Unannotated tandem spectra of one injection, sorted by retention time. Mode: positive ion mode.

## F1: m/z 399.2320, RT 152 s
MZ          INTENSITY %
91.0527     1
106.0264    2
119.0465    12
124.0367    11
127.0371    1
147.0415    100
148.0453    5
166.0479    2
256.0430    2
279.0472    40
280.0499    3
286.1479    1
399.2336    1

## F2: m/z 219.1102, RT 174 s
MZ          INTENSITY %
91.0535     10
103.0523    17
113.0319    14
117.0556    4
120.0781    100
121.0799    7
128.0563    12
129.0660    6
130.0668    5
146.0940    29
147.0939    3
148.0738    3
155.0574    3
191.1168    3

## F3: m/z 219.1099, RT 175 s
MZ          INTENSITY %
91.0525     7
103.0523    20
105.0683    5
113.0322    11
118.0624    3
120.0784    100
121.0806    8
128.0553    14
129.0675    8
130.0649    3
131.0694    3
146.0937    18
147.0947    3
148.0611    4

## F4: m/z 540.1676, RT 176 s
MZ          INTENSITY %
97.0260     100
106.0270    21
109.0257    13
124.0368    15
136.0730    10
141.0518    18
147.0434    8
196.0579    8
197.1235    9
220.0567    77
238.0688    20
243.1319    8
254.0617    11
400.1204    23

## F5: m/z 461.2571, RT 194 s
MZ          INTENSITY %
86.0941     8
112.0858    8
115.0835    8
120.0782    22
136.0735    8
147.0427    12
175.0368    11
183.1466    9
188.0678    9
206.0779    52
211.1418    100
212.1434    14
252.0848    14
339.0628    6

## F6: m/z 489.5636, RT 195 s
MZ          INTENSITY %
86.0949     23
102.0519    17
136.0730    16
141.0632    25
159.0726    18
183.1103    22
187.0679    17
191.0774    17
201.1203    100
215.1347    14
229.1159    23
243.1323    16
338.1802    21
438.2156    20

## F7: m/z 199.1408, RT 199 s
MZ          INTENSITY %
72.0785     29
85.0396     5
100.0727    13
113.0318    17
126.1249    100
127.1261    8
140.0539    5
143.0705    5
154.1195    6
169.1343    5
170.0579    4
171.1466    10
172.0742    5
199.1376    7

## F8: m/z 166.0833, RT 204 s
MZ          INTENSITY %
79.0533     4
91.0498     4
93.0657     3
103.0516    70
104.0522    4
105.0414    3
109.0416    3
118.0632    3
119.0697    3
120.0776    100
121.0757    11
122.0841    5
123.0430    3

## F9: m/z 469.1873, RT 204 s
MZ          INTENSITY %
85.0264     13
97.0260     12
99.0420     13
103.0367    47
109.0259    11
117.0890    6
127.0361    100
128.0395    7
145.0467    62
146.0494    5
163.0563    11
187.0564    5
271.0774    6
307.1014    5

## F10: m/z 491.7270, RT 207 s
MZ          INTENSITY %
112.0852    22
115.0832    28
120.0786    100
130.0621    22
136.0726    30
141.0634    40
160.0362    50
169.0565    31
181.0832    27
186.0828    25
187.1052    25
201.1196    24
287.1453    32
376.1903    23

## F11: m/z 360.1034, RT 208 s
MZ          INTENSITY %
86.0945     2
117.0303    5
135.0412    17
136.0433    2
145.0258    14
152.0685    2
154.0953    2
163.0357    100
164.0389    8
166.0845    2
169.1305    2
187.1040    2
191.0290    2
212.0896    2

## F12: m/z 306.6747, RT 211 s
MZ          INTENSITY %
86.0931     13
110.0684    42
111.0686    9
120.0780    45
121.0780    5
122.0570    22
156.0739    100
157.0762    9
178.1182    5
185.1026    6
219.1445    7
235.1146    31
236.1174    6
253.1245    15

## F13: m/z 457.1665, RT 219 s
MZ          INTENSITY %
81.0323     14
120.0778    15
127.0361    47
136.0714    13
147.0416    31
163.0725    25
187.0575    22
202.0139    48
203.0182    25
204.0094    17
217.0370    100
218.0410    65
219.0375    45
253.1040    20

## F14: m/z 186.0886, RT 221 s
MZ          INTENSITY %
91.0518     34
115.0516    74
116.0531    12
117.0564    21
118.0623    88
130.0607    20
140.0440    6
142.0626    52
143.0701    100
144.0776    26
146.0567    32
169.0721    8
170.0564    29
186.0872    5

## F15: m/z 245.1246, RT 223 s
MZ          INTENSITY %
70.0639     13
98.0571     24
118.0619    28
120.0779    96
130.0619    37
132.0780    51
142.0629    22
144.0768    18
146.0566    69
154.0708    100
159.0881    86
170.0568    29
172.1096    14
188.0674    39

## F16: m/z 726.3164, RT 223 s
MZ          INTENSITY %
271.1262    6
299.1199    12
338.1762    5
405.6921    6
414.1460    10
438.2134    6
519.7461    13
520.2489    7
633.8029    9
634.3045    6
644.7833    16
645.2894    9
724.3171    6
726.3159    100

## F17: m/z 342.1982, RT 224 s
MZ          INTENSITY %
72.0792     8
84.0428     5
86.0932     17
119.0451    14
132.0984    14
135.0424    19
138.0894    7
145.0260    15
147.0415    79
148.0453    5
163.0354    100
164.0395    4
183.1103    35
192.0980    16

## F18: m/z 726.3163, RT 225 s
MZ          INTENSITY %
271.1261    7
299.1201    12
338.1790    7
405.6916    6
414.1459    11
438.2158    4
519.7462    13
520.2477    8
633.8024    7
634.3032    5
644.7852    16
645.2869    10
645.7894    5
726.3165    100

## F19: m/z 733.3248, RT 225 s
MZ          INTENSITY %
102.0525    5
271.1247    6
299.1195    10
338.1776    6
428.1613    10
519.7470    5
640.8104    8
641.3076    6
651.7920    17
652.2947    10
652.7971    5
726.3162    9
726.8173    6
733.3248    100

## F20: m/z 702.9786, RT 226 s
MZ          INTENSITY %
84.0422     15
101.0680    17
102.0525    11
110.0693    21
134.0417    11
136.0725    100
137.0783    11
173.0898    8
223.1507    9
247.1036    15
297.1046    28
438.2064    11
466.1993    17
579.2811    10

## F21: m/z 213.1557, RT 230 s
MZ          INTENSITY %
72.0788     14
84.0794     5
86.0929     20
113.0312    17
114.0881    14
126.0527    5
140.1396    100
168.1327    6
170.0966    5
185.1613    5

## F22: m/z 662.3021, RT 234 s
MZ          INTENSITY %
137.0932    10
257.1881    11
267.1700    32
285.1812    50
286.1841    9
303.1916    23
313.1754    44
331.1863    43
332.1888    10
349.1965    64
350.2000    9
367.2066    100
368.2107    20
417.1677    9

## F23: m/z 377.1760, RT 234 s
MZ          INTENSITY %
69.0323     4
81.0315     8
85.0262     31
86.0937     6
99.0416     40
103.0363    48
109.0255    21
120.0785    11
127.0361    100
128.0393    7
145.0460    6
187.0570    6
216.1182    7
228.0618    7

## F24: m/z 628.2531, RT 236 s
MZ          INTENSITY %
97.0261     73
98.0288     4
106.0258    5
124.0353    10
151.0351    19
153.0142    15
199.0707    4
220.0561    100
221.0599    12
238.0674    24
254.0633    11
256.0781    11
400.1195    68
401.1221    18

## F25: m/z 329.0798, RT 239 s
MZ          INTENSITY %
91.0520     3
119.0463    22
120.0485    3
147.0409    100
148.0435    11
159.0860    1
183.0869    1
211.0843    1
235.1801    1
309.2120    1
327.1621    1

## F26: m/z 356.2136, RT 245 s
MZ          INTENSITY %
84.0424     11
86.0944     70
87.0966     5
119.0465    5
120.0765    8
129.0628    47
132.0994    35
174.0528    5
195.1454    5
197.1254    100
198.1261    9
217.0925    5
271.1235    5
337.1525    5

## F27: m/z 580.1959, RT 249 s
MZ          INTENSITY %
97.0260     100
106.0264    11
124.0368    17
127.0359    7
147.0410    100
148.0442    13
220.0567    66
221.0620    7
238.0677    19
254.0623    20
261.0718    19
280.0763    7
442.1288    51
443.1350    12

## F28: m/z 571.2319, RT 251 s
MZ          INTENSITY %
119.0469    9
120.0773    31
147.0410    100
148.0450    11
166.0826    19
186.0883    27
197.1248    8
199.1056    6
232.0912    14
241.0801    6
277.1123    6
298.1722    7
360.1465    8
553.2212    11

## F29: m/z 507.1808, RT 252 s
MZ          INTENSITY %
91.0528     3
105.0678    3
119.0464    7
131.0832    3
133.0974    8
136.0721    2
147.0409    100
147.1136    13
148.0445    11
149.0921    3
175.1084    14
193.1180    7
207.0601    3
279.0450    6

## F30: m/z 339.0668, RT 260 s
MZ          INTENSITY %
91.0521     5
119.0461    29
120.0507    3
147.0410    59
148.0453    5
149.0190    2
157.0365    4
164.0427    2
175.0361    100
176.0389    10
177.0461    2
179.0679    9
207.0618    92
208.0634    9

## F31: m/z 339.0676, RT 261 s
MZ          INTENSITY %
91.0507     7
119.0458    29
120.0504    2
130.0635    3
136.0490    2
147.0410    61
148.0430    4
149.0184    2
157.0367    6
175.0359    93
176.0395    10
179.0672    9
207.0620    100
208.0668    11

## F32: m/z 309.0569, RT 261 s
MZ          INTENSITY %
92.0473     7
108.0417    34
117.0302    12
145.0251    54
149.0565    12
154.0586    13
155.0654    10
156.0085    40
156.0737    100
173.0551    9
177.0518    50
178.0547    6
218.0201    9
245.1000    14

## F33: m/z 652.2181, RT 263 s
MZ          INTENSITY %
97.0264     79
120.0783    18
124.0359    13
127.0367    15
136.0730    14
147.0384    12
207.0640    10
220.0582    100
238.0651    29
254.0619    17
382.1118    10
400.1208    21
544.1606    51
545.1635    17

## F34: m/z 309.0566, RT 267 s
MZ          INTENSITY %
89.0355     3
108.0404    3
117.0314    20
145.0255    89
146.0280    7
147.0413    3
149.0574    23
156.0058    5
156.0750    4
175.1173    5
177.0517    100
178.0567    11
178.1176    3
221.1255    5

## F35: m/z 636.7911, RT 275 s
MZ          INTENSITY %
86.0942     8
97.0278     6
101.0679    4
120.0790    9
147.0412    8
151.0357    7
199.0706    5
261.0716    6
295.1400    17
296.1415    7
301.0658    100
302.0698    22
303.0757    6
384.1732    5

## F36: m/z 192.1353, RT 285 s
MZ          INTENSITY %
79.0516     14
103.0527    15
104.0579    4
105.0351    4
105.0677    100
106.0688    10
107.0470    8
135.0417    7
138.0658    10

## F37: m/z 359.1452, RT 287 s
MZ          INTENSITY %
119.0494    10
123.0417    51
139.0354    20
147.0404    26
151.0354    100
152.0399    7
165.0509    18
179.0681    7
181.0450    14
205.0838    9
207.0608    15
207.0976    29
215.0615    8
303.0801    22

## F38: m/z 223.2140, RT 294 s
MZ          INTENSITY %
109.0737    5
110.0810    27
111.0847    4
123.0877    2
124.0971    16
136.1014    2
140.1411    4
149.1003    3
153.1359    100
154.1388    10
156.0878    3
165.1351    8
167.1510    7
223.2142    99

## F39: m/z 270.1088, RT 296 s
MZ          INTENSITY %
115.0520    9
153.0157    6
155.0813    5
165.0667    31
167.0698    14
168.0770    4
180.0770    26
181.0819    6
182.0627    4
182.0937    100
183.0966    15
210.0884    32
211.0900    4
242.1107    11

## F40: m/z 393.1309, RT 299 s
MZ          INTENSITY %
119.0465    11
123.0409    39
124.0435    9
145.0633    6
147.0384    31
153.0692    5
161.0554    9
163.0355    6
165.0513    11
171.0394    14
171.0784    14
189.0513    5
241.0820    100
242.0870    16

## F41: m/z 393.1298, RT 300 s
MZ          INTENSITY %
91.0513     5
119.0462    9
123.0412    48
145.0621    12
147.0411    40
161.0553    8
163.0369    10
165.0504    8
171.0400    17
171.0768    19
207.0623    6
223.0705    6
241.0818    100
242.0852    19

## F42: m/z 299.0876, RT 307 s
MZ          INTENSITY %
105.0683    3
107.0469    100
108.0482    9
136.0959    5
137.0547    2
192.0396    6
193.0468    70
194.0476    4
281.1246    2
283.1757    6
299.0882    31

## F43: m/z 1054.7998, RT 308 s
MZ          INTENSITY %
111.0416    14
129.0530    3
136.0718    3
141.0144    6
145.0468    2
153.0519    45
154.0561    2
171.0627    11
213.0722    4
231.0835    100
232.0862    8
437.3362    3
1051.5068   3
1052.5056   3

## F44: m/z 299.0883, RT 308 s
MZ          INTENSITY %
91.0510     4
107.0469    100
108.0482    5
153.0984    5
192.0392    5
193.0463    71
194.0525    9
299.0889    19

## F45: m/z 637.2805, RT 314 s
MZ          INTENSITY %
103.0350    14
120.0765    5
127.0364    34
128.0409    7
145.0471    31
239.1408    6
239.1756    41
240.1808    12
285.1814    100
286.1876    20
289.0923    8
313.1740    8
331.1871    34
332.1903    11

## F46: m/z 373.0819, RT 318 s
MZ          INTENSITY %
128.0468    25
129.0493    4
135.0662    4
146.0574    4
156.0409    34
157.0441    4
158.0565    6
202.0135    70
203.0174    6
216.0292    4
217.0373    100
218.0406    7
219.0332    5
356.0795    6

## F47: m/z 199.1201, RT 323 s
MZ          INTENSITY %
91.0520     10
93.0456     1
107.0581    15
108.0659    100
109.0676    5
121.0746    4
122.0782    2
128.0607    3
129.0652    2
167.0704    2
174.9691    1
182.0913    2
183.0895    2
199.1206    48

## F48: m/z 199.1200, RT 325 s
MZ          INTENSITY %
91.0521     9
107.0566    12
108.0653    100
121.0741    7
167.0739    5
199.1212    44

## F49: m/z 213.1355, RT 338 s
MZ          INTENSITY %
98.9737     5
110.9710    5
121.0719    11
122.0815    100
123.0839    13
142.0484    4
213.1360    34

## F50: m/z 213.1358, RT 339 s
MZ          INTENSITY %
91.0526     2
107.0590    2
121.0732    17
122.0814    100
123.0850    7
135.0899    4
197.1054    2
198.1124    1
213.1357    37

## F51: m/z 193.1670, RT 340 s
MZ          INTENSITY %
94.0631     5
122.0813    7
123.0398    5
135.0402    4
135.0895    26
136.0969    100
137.1039    80
138.0634    31
149.1029    16
150.1130    4
178.1428    7
193.1665    49

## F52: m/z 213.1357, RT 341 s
MZ          INTENSITY %
80.0475     2
91.0529     2
96.0652     1
107.0570    2
121.0734    16
122.0813    100
123.0856    5
135.0882    4
197.1040    1
198.1111    1
213.1355    30

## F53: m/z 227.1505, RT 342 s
MZ          INTENSITY %
94.0645     2
121.0750    3
135.0887    18
136.0967    100
137.0993    8
149.1060    5
227.1503    33

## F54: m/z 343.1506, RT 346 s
MZ          INTENSITY %
133.0613    15
147.0778    14
151.0714    12
161.0573    79
165.0887    19
176.0817    45
177.0517    18
177.0865    20
179.0675    17
181.0845    14
192.0739    26
193.0826    100
207.1013    32
208.1068    78

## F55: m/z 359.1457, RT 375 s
MZ          INTENSITY %
133.0613    24
151.0709    12
161.0567    24
165.0876    20
176.0801    14
177.0515    81
177.0864    17
178.0561    11
179.0679    23
181.0832    12
193.0829    89
194.0881    16
208.1067    100
209.1107    13

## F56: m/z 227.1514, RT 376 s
MZ          INTENSITY %
121.0738    48
122.0744    9
135.0886    46
136.0963    100
137.1012    7
149.1048    8
212.1278    5
227.1531    60

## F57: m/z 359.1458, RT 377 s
MZ          INTENSITY %
127.0366    13
133.0622    23
135.0419    16
161.0569    26
165.0881    15
176.0819    14
177.0518    78
179.0676    23
181.0831    11
192.0756    11
193.0836    88
194.0872    18
208.1059    100
209.1128    11

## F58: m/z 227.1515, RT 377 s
MZ          INTENSITY %
91.0465     2
109.0967    2
121.0733    73
122.0790    4
135.0897    11
136.0969    100
137.0971    3
149.1047    3
227.1508    39

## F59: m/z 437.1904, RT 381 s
MZ          INTENSITY %
159.0748    17
303.1169    7
371.2048    3
437.1896    100

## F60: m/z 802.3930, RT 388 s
MZ          INTENSITY %
122.0573    7
140.0673    8
152.0685    23
188.0888    8
220.0332    8
337.2716    82
338.2746    19
538.2885    17
556.2994    100
557.3021    28
586.3102    15
604.3179    10
766.3738    6
802.3930    8

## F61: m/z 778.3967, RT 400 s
MZ          INTENSITY %
152.0684    11
170.0787    7
188.0907    13
220.0353    10
294.0712    10
313.2715    100
314.2709    19
365.1048    13
454.2857    7
514.2898    27
532.3000    93
533.3041    33
562.3105    12
580.3168    8

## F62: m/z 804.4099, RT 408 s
MZ          INTENSITY %
122.0577    7
140.0682    7
152.0683    15
188.0904    7
220.0353    8
294.0703    7
339.2869    92
340.2900    18
480.3038    7
540.3032    17
558.3158    100
559.3188    32
588.3250    14
606.3375    8

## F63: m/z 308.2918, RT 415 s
MZ          INTENSITY %
95.0529     2
98.0575     5
107.0836    3
123.0423    7
179.1071    4
180.1058    2
184.0732    3
193.1194    31
194.1204    7
240.0929    2
308.2920    100

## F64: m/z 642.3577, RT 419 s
MZ          INTENSITY %
122.0573    8
140.0676    6
152.0681    14
188.0894    32
206.1009    10
220.0341    8
294.0700    8
339.2861    100
340.2898    25
540.3051    11
558.3148    34
559.3196    15
588.3281    5
606.3388    6

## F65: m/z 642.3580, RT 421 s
MZ          INTENSITY %
122.0573    8
140.0692    8
152.0694    8
170.0788    5
188.0887    31
206.0996    8
220.0342    10
294.0700    7
339.2867    100
340.2904    23
540.3029    12
558.3155    33
559.3204    13
606.3350    4

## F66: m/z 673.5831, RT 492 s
MZ          INTENSITY %
184.0709    33
185.0723    2
348.2850    100
349.2876    21
350.2902    3

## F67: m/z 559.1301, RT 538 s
MZ          INTENSITY %
223.0620    21
224.0622    10
225.0437    14
225.0568    14
226.0408    11
286.0102    10
299.0618    11
300.0602    10
301.0569    15
355.0671    12
356.0693    11
357.0655    33
358.0663    12
559.1281    100

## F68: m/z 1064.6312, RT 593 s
MZ          INTENSITY %
152.0677    5
220.0350    15
250.0438    3
263.2341    3
430.1057    3
448.1206    3
466.1289    9
599.5020    100
600.5045    41
601.5071    8
818.5318    19
819.5327    9
848.5385    3
1064.6268   6

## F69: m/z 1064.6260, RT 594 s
MZ          INTENSITY %
152.0676    4
220.0355    13
250.0445    3
263.2346    3
448.1186    3
466.1291    7
599.5023    100
600.5064    35
601.5080    8
818.5340    16
819.5355    8
820.5416    2
848.5458    3
1064.6260   5

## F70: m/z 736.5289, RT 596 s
MZ          INTENSITY %
365.1014    2
597.4810    1
733.5573    1
736.5317    100

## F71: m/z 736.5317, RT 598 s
MZ          INTENSITY %
736.3337    1
736.5317    100

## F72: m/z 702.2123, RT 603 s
MZ          INTENSITY %
203.0506    9
223.0615    31
225.0425    14
281.0492    11
285.0071    17
299.0602    28
355.0671    64
356.0693    20
357.0694    11
359.0277    26
365.1030    100
366.1038    8
371.0980    16
429.0876    15

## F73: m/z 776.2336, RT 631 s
MZ          INTENSITY %
184.0711    24
223.0627    34
281.0500    14
285.0096    17
299.0596    30
300.0603    13
355.0682    100
356.0685    37
357.0648    23
359.0259    34
365.1043    26
371.1014    28
372.0981    12
429.0863    19

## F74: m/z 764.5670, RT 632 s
MZ          INTENSITY %
365.1045    39
366.1058    8
423.0624    4
764.5645    100

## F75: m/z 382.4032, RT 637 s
MZ          INTENSITY %
312.3257    36
382.4025    100

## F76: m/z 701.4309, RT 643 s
MZ          INTENSITY %
163.0570    4
184.0713    7
185.0396    5
203.0520    15
355.2792    5
365.1043    73
366.1089    11
698.9872    6
701.4299    100

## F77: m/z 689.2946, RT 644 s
MZ          INTENSITY %
127.1091    4
195.0853    27
327.2504    11
328.2613    4
349.2308    8
355.0663    4
355.2812    19
356.2911    3
377.2644    12
378.2707    4
521.3799    100
522.3840    48
523.3882    8
547.4769    5

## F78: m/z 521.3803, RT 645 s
MZ          INTENSITY %
109.0990    3
127.1097    26
155.1403    12
327.2522    27
328.2568    7
349.2315    10
350.2302    3
355.2844    48
356.2874    11
377.2637    15
378.2697    5
383.3166    3
518.3638    3
521.3813    100

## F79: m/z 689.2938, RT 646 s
MZ          INTENSITY %
223.0611    22
225.0443    11
285.0061    9
299.0628    28
327.2541    8
355.0713    21
355.2844    17
356.0691    21
357.0706    15
365.1016    20
377.2644    15
521.3815    100
522.3824    38
523.3840    9

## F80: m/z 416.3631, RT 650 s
MZ          INTENSITY %
122.0704    4
123.0785    5
135.0770    2
138.0656    2
150.0648    18
151.0738    100
152.0764    17
153.0812    3
165.0823    2
177.0909    3
191.1045    13
192.1090    4
416.3644    23

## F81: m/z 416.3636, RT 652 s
MZ          INTENSITY %
123.0758    7
150.0652    21
151.0733    100
152.0779    18
163.1134    4
177.0885    5
191.1051    18
192.1107    3
205.1211    4
416.3624    15

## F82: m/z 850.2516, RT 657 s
MZ          INTENSITY %
223.0614    24
281.0508    13
285.0072    18
299.0598    38
300.0600    11
355.0682    100
356.0685    34
357.0661    26
359.0265    30
360.0283    11
371.1008    39
372.0995    14
429.0867    24
445.1211    12

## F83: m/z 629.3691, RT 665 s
MZ          INTENSITY %
365.1058    19
629.3731    100

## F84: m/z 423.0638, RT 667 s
MZ          INTENSITY %
146.9796    9
185.0411    22
203.0509    65
204.0563    8
221.0498    4
321.1421    14
365.1048    100
366.1111    15
421.2314    17

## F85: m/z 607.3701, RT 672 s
MZ          INTENSITY %
80.9486     26
365.1035    40
377.2754    12
549.4095    100
550.4124    41
604.5319    17
605.4221    22

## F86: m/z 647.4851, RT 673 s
MZ          INTENSITY %
183.1728    6
203.0504    3
209.1139    16
211.1321    2
365.1000    8
425.3277    5
439.3734    12
447.3080    22
448.3084    7
449.3196    4
608.4165    25
609.4230    10
645.5211    2
647.4863    100

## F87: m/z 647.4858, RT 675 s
MZ          INTENSITY %
183.1701    3
185.0422    3
209.1115    20
210.1143    3
365.1045    10
409.3320    5
425.3244    7
439.3768    16
440.3845    4
447.3089    29
448.3100    10
449.3236    6
608.4229    6
647.4842    100

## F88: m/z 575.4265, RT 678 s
MZ          INTENSITY %
271.1955    15
293.1745    8
299.2229    5
365.1102    7
409.3321    8
465.3991    13
466.3913    4
573.3862    4
575.4284    100

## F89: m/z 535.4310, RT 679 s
MZ          INTENSITY %
185.0411    12
203.0529    19
365.1023    100
366.1083    11
535.4292    13

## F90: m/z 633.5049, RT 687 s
MZ          INTENSITY %
365.1028    11
563.4324    4
631.5112    4
633.5057    100

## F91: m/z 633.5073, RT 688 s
MZ          INTENSITY %
185.0404    3
365.1015    18
633.5030    100

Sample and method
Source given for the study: food metagenome
MS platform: maXis
Food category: food_source_complex
Extract: ethanol-water (19:1)
Setting: solid material, frozen
Material: MMs_Peanut_Chocolate_Candies
Method: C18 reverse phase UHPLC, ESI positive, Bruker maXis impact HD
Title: GFOP - Food - Beverage - Data set 1
Repository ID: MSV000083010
